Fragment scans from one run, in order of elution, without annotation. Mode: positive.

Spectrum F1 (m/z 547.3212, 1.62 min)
529.4637 (100), 530.2579 (75), 417.1499 (58), 512.2569 (42), 487.1475 (33), 489.3581 (32), 449.2104 (26), 528.7440 (25), 459.2421 (22), 538.8372 (19), 511.3196 (16), 471.3851 (16), 503.4172 (14), 415.3303 (13), 401.2988 (12), 443.3458 (12), 169.0663 (11), 473.1792 (11), 515.5248 (11), 374.3512 (11), 319.1449 (11), 431.0750 (10), 361.2523 (10), 359.1729 (10), 501.3045 (10), 427.2315 (10), 341.1353 (9), 375.2827 (9)

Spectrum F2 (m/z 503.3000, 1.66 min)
485.2985 (100), 486.3340 (71), 468.2894 (28), 373.2382 (26), 445.1141 (21), 443.3711 (20), 415.0878 (19), 459.3410 (19), 371.2783 (17), 494.7629 (16), 440.5111 (11), 429.3307 (10), 357.1017 (9), 123.1133 (9), 313.2027 (9), 311.0959 (9), 293.0964 (8), 286.1622 (7), 403.1490 (7), 255.1642 (7), 405.2282 (6), 271.1993 (6), 383.3460 (6), 369.3477 (6), 233.1604 (6), 387.3210 (6), 241.1525 (5), 318.2694 (5)

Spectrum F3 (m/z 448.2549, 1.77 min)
431.3056 (100), 413.2764 (31), 318.1792 (30), 430.3492 (27), 169.0305 (26), 157.0137 (20), 115.1138 (15), 97.0888 (12), 123.0724 (12), 99.0197 (12), 109.0807 (10), 113.1091 (10), 371.1947 (10), 125.0783 (8), 204.2077 (8), 141.0880 (7), 111.1377 (7), 412.6536 (7), 127.0271 (7), 187.0942 (7), 397.2900 (6), 301.2578 (6), 388.3021 (5), 165.1930 (5), 287.1863 (5), 429.4742 (5), 373.1412 (5), 183.1810 (4)

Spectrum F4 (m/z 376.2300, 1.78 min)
359.1520 (100), 157.0522 (49), 341.1082 (42), 99.0137 (37), 358.3426 (26), 97.1160 (11), 299.0645 (9), 123.0716 (8), 113.1279 (7), 111.1515 (7), 313.2613 (6), 316.2537 (6), 169.0959 (6), 115.0513 (6), 125.0196 (5), 215.0454 (4), 301.1231 (4), 141.0751 (4), 325.1451 (4), 170.9997 (4), 109.0999 (4), 155.1826 (4), 181.1915 (3), 127.0186 (3), 246.1729 (3), 331.2673 (3), 317.1705 (3), 195.2129 (3)

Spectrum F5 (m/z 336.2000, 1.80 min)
318.2852 (100), 319.1745 (55), 101.0573 (20), 123.1670 (16), 276.2038 (15), 115.1216 (14), 278.1681 (14), 301.2307 (10), 300.2458 (10), 285.1149 (10), 141.1195 (9), 99.1045 (8), 131.0954 (8), 269.2521 (8), 294.2358 (8), 194.0459 (7), 274.2113 (7), 290.2746 (7), 178.1467 (6), 249.1844 (6), 156.8086 (6), 292.3065 (6), 248.2751 (6), 95.1289 (6), 165.1509 (5), 218.2102 (5), 291.2009 (5), 185.1926 (5)

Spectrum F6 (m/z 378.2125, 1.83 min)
360.1932 (100), 361.1205 (92), 99.0339 (59), 156.9850 (56), 97.0377 (35), 123.0683 (34), 248.0881 (31), 113.1495 (28), 141.1707 (27), 111.0121 (23), 101.0429 (23), 159.1490 (20), 95.0561 (16), 318.0757 (15), 343.2016 (15), 142.1378 (13), 257.0242 (9), 139.0375 (9), 287.2288 (9), 327.2474 (8), 131.0544 (8), 342.0954 (8), 209.2037 (7), 165.1033 (7), 333.2133 (7), 137.1290 (7), 334.1883 (7), 290.2299 (6)

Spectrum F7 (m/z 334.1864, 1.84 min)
317.1296 (100), 316.2517 (42), 97.0593 (31), 169.0931 (26), 115.0973 (23), 299.1805 (21), 171.1250 (20), 113.0808 (19), 157.1091 (18), 99.0765 (17), 109.1337 (16), 123.0752 (15), 149.1134 (15), 125.1098 (12), 111.0656 (12), 271.1957 (8), 187.1505 (8), 257.0733 (8), 141.0285 (8), 274.1922 (7), 288.1723 (6), 155.0381 (6), 153.1599 (6), 275.1235 (6), 145.0161 (6), 298.3635 (6), 204.1995 (5), 243.1378 (5)

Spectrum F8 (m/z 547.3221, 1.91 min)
529.3035 (100), 530.2967 (59), 417.3240 (47), 487.2541 (34), 489.2118 (27), 512.3859 (24), 538.8249 (23), 448.9931 (23), 459.3224 (22), 528.6194 (19), 471.3267 (15), 503.3012 (14), 511.5578 (13), 473.3390 (12), 359.1599 (12), 373.1015 (10), 401.2988 (10), 345.2271 (9), 472.3331 (9), 427.1256 (9), 485.4793 (9), 347.2477 (9), 343.2604 (8), 273.0601 (8), 379.2668 (8), 177.1440 (8), 357.2520 (8), 287.1417 (7)

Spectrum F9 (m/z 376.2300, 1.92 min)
359.1616 (100), 157.0101 (46), 99.0511 (37), 341.1734 (37), 358.3878 (29), 97.0795 (10), 113.0107 (8), 171.0753 (7), 298.9370 (6), 115.0604 (6), 169.0628 (6), 123.0472 (5), 111.1264 (5), 301.2155 (5), 316.1959 (4), 95.1325 (4), 109.0517 (4), 313.2086 (3), 125.1231 (3), 246.1812 (3), 127.0619 (3), 101.0810 (3), 325.2424 (3), 331.3067 (3), 183.0083 (3), 181.1144 (3), 155.1027 (3), 185.0869 (3)

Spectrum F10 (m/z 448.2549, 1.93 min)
431.1832 (100), 413.1566 (30), 318.1158 (28), 169.0588 (23), 430.2740 (20), 99.0311 (15), 115.0302 (14), 123.0281 (13), 157.0711 (12), 97.0353 (11), 113.0330 (11), 371.2577 (11), 109.0262 (11), 141.1204 (10), 204.1349 (8), 111.0176 (7), 125.0649 (7), 381.2128 (7), 388.0601 (6), 101.0497 (6), 165.2150 (6), 187.0435 (5), 403.2885 (5), 229.2051 (5), 397.1971 (5), 139.0910 (5), 131.1138 (5), 243.0143 (5)

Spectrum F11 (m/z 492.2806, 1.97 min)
474.4435 (100), 492.2840 (92), 475.2925 (90), 432.2990 (47), 362.2872 (44), 457.2932 (37), 156.9891 (26), 113.1087 (22), 415.2021 (20), 123.0795 (19), 248.2239 (15), 473.3460 (14), 125.1378 (13), 441.3174 (13), 417.2429 (12), 439.3039 (11), 111.0786 (11), 137.1624 (9), 169.1311 (9), 155.0296 (8), 141.0661 (8), 371.0093 (8), 416.3660 (8), 215.0508 (8), 448.3552 (8), 99.0963 (8), 205.1719 (8), 109.1029 (7)

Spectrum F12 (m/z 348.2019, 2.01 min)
331.1625 (100), 348.2054 (64), 330.1911 (39), 313.1820 (34), 169.1057 (13), 97.0473 (9), 113.0908 (8), 99.0849 (6), 101.0935 (6), 157.0582 (5), 243.0896 (5), 303.2229 (5), 297.1800 (4), 272.1464 (4), 123.1417 (4), 271.2872 (4), 291.1748 (4), 139.1096 (4), 111.0973 (4), 127.0842 (3), 184.9827 (3), 288.1494 (3), 302.2595 (3), 229.1161 (3), 285.1405 (3), 320.2110 (3), 179.1401 (3), 170.9841 (3)

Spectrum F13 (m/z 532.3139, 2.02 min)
524.9048 (100), 515.3895 (68), 516.3380 (56), 473.2785 (26), 403.2419 (24), 498.3407 (18), 475.2119 (12), 489.2953 (11), 445.3436 (10), 343.1278 (10), 522.1584 (10), 487.4647 (8), 387.2795 (8), 435.0469 (8), 527.5148 (7), 345.3336 (7), 497.4365 (7), 123.1012 (7), 457.3220 (6), 289.2916 (6), 456.3485 (6), 328.2081 (6), 374.9825 (6), 359.1848 (5), 271.2524 (5), 415.2033 (5), 401.2647 (5), 329.2388 (5)

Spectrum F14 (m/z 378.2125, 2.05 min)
361.2647 (100), 360.2180 (92), 99.0489 (69), 157.0413 (57), 115.1064 (47), 248.0910 (45), 97.0388 (35), 343.2315 (30), 113.1506 (29), 111.0967 (26), 141.0714 (25), 123.1103 (23), 101.1262 (17), 159.0178 (16), 137.1405 (16), 155.1123 (15), 318.2706 (14), 342.2588 (12), 231.2283 (12), 142.1441 (12), 320.2424 (11), 359.0514 (11), 95.0892 (10), 301.2747 (10), 139.0663 (9), 124.1188 (9), 332.3213 (9), 169.0795 (9)

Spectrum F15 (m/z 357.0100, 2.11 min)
357.0092 (100), 296.9876 (18), 311.0033 (16), 247.0929 (11), 267.0136 (3), 252.9981 (2), 295.0093 (2), 338.9978 (2), 143.0818 (1), 313.0187 (1), 295.9942 (1), 310.0096 (1), 240.9978 (1), 229.0824 (1), 248.0960 (1), 160.0608 (1)

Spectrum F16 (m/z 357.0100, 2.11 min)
311.0410 (100), 339.0375 (63), 296.9686 (49), 295.0123 (39), 313.1354 (13), 247.0795 (11), 337.9332 (8), 241.0725 (6), 309.9433 (6), 311.9671 (6), 267.0735 (4)

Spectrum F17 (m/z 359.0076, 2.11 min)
313.0086 (100), 341.0798 (74), 298.9933 (52), 296.9973 (49), 311.9623 (24), 315.0686 (16), 339.8820 (14), 247.1569 (14), 297.9572 (11), 243.0067 (7), 295.8683 (7), 314.0709 (5), 268.8779 (4)

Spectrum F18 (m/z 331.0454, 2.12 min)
287.0660 (100), 269.0817 (12), 225.0714 (5), 271.0611 (3)

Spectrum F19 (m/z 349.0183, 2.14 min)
349.0186 (100), 305.0286 (100), 261.0385 (57), 215.0331 (44), 233.0437 (32), 259.0228 (21), 199.0494 (9), 246.0148 (5), 187.0016 (5), 233.0075 (5), 171.0432 (5), 189.9650 (4), 219.0281 (4), 243.0413 (4), 201.0173 (3), 245.0075 (3), 207.9755 (3), 189.0173 (3), 217.0484 (2)

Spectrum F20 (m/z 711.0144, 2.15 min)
355.0125 (100), 357.0096 (88), 711.0165 (17), 356.0159 (13), 309.0067 (3), 247.0931 (3), 294.9909 (3), 311.0030 (2), 296.9877 (2)

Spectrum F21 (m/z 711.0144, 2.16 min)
355.0029 (100), 356.9898 (87), 665.0614 (41), 693.1025 (29), 356.0764 (19), 666.1460 (8), 694.0721 (7), 358.0464 (6), 667.1127 (6), 692.2725 (5), 664.1543 (5), 621.0950 (4), 295.0059 (3), 352.8983 (3), 310.9717 (3), 464.1000 (2), 309.1500 (2)

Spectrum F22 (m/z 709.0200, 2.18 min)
355.0213 (100), 663.1105 (29), 691.2133 (17), 665.1004 (5), 356.0840 (5), 351.0441 (5), 664.1911 (4), 309.0539 (3), 692.2598 (3), 690.4638 (3), 601.0547 (2), 662.1737 (2), 677.4943 (2)

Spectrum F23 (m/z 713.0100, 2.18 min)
355.0123 (100), 359.0081 (81), 357.0094 (78), 713.0132 (58), 358.0112 (23), 356.0158 (12), 667.0087 (3)

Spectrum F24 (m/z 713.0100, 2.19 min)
355.0146 (100), 357.0225 (94), 359.0043 (79), 667.1109 (62), 695.2155 (50), 358.0409 (23), 356.0035 (16), 668.0986 (15), 694.2700 (11), 666.1145 (11), 360.1159 (10), 696.2677 (9), 681.3344 (4), 605.0168 (4), 311.0795 (4), 313.1811 (3), 623.1929 (3), 669.2710 (3), 377.0862 (3), 297.0672 (3), 247.1825 (3), 536.1264 (3), 651.2992 (3), 465.2995 (2), 479.1408 (2), 625.2497 (2), 653.3943 (2), 677.5006 (2)

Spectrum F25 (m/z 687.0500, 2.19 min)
687.0475 (100), 331.0454 (11), 554.0099 (2), 287.0557 (2), 641.0439 (2), 597.0525 (2), 579.0415 (2), 567.0421 (1), 332.0487 (1), 394.9653 (1), 535.0518 (1)

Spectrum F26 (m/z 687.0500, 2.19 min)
641.0853 (100), 669.1420 (54), 579.0701 (47), 642.1234 (31), 567.0889 (28), 640.0378 (25), 670.2443 (18), 668.2838 (16), 580.2252 (10), 597.2041 (8), 557.4335 (8), 554.1306 (7), 679.0535 (7), 331.0900 (7)

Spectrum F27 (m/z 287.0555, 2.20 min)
269.0074 (100), 225.0520 (29), 243.0006 (6), 251.0358 (4), 177.0777 (3), 270.1476 (3), 227.1526 (3)

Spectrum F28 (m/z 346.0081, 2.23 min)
258.0297 (100), 302.0183 (45), 112.0995 (41), 243.0067 (27), 212.0245 (16), 214.0525 (16), 186.0453 (14), 199.0167 (12), 214.0382 (10), 229.9986 (10), 284.0206 (9), 186.0087 (8), 217.0273 (6), 168.0348 (6), 242.0100 (5), 232.0622 (5), 285.9998 (5), 183.9931 (4), 230.0348 (4), 196.0409 (4), 172.0294 (4), 115.1229 (3), 158.0140 (3), 140.0034 (3), 200.9720 (3), 154.0192 (3), 328.0107 (2), 143.0030 (2)

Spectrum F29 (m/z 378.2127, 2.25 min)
361.1331 (100), 360.2958 (59), 99.0011 (38), 157.0522 (35), 333.0381 (33), 111.0382 (28), 343.1716 (27), 115.0995 (26), 97.0846 (22), 113.1450 (19), 248.1574 (19), 332.0988 (18), 141.0467 (17), 123.1138 (15), 369.4481 (15), 101.0643 (15), 159.1651 (10), 315.1412 (9), 318.1022 (8), 155.0522 (8), 231.1626 (8), 334.2002 (8), 215.1932 (7), 142.1281 (7), 137.1302 (7), 139.1367 (7), 131.1312 (6), 125.1287 (6)

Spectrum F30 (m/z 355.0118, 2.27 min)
337.0273 (100), 308.9992 (89), 295.0046 (41), 293.0791 (32), 310.9257 (18), 247.2076 (11), 337.7189 (7), 267.1019 (7), 265.1496 (6), 338.6786 (6), 319.1651 (6), 239.0035 (6), 277.3384 (6), 323.2501 (5), 181.1710 (4), 209.2043 (4), 299.1847 (4), 165.1879 (4), 127.0917 (4), 281.2811 (4), 167.1372 (3), 255.1734 (3), 185.1525 (3), 327.2440 (3), 311.7207 (2), 246.0836 (2), 297.3058 (2), 195.1982 (2)

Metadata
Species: Homo sapiens
Acquired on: LTQ Velos ETD
Material: blood plasma
Method: LC-MS/MS lipidomics, positive mode
Project: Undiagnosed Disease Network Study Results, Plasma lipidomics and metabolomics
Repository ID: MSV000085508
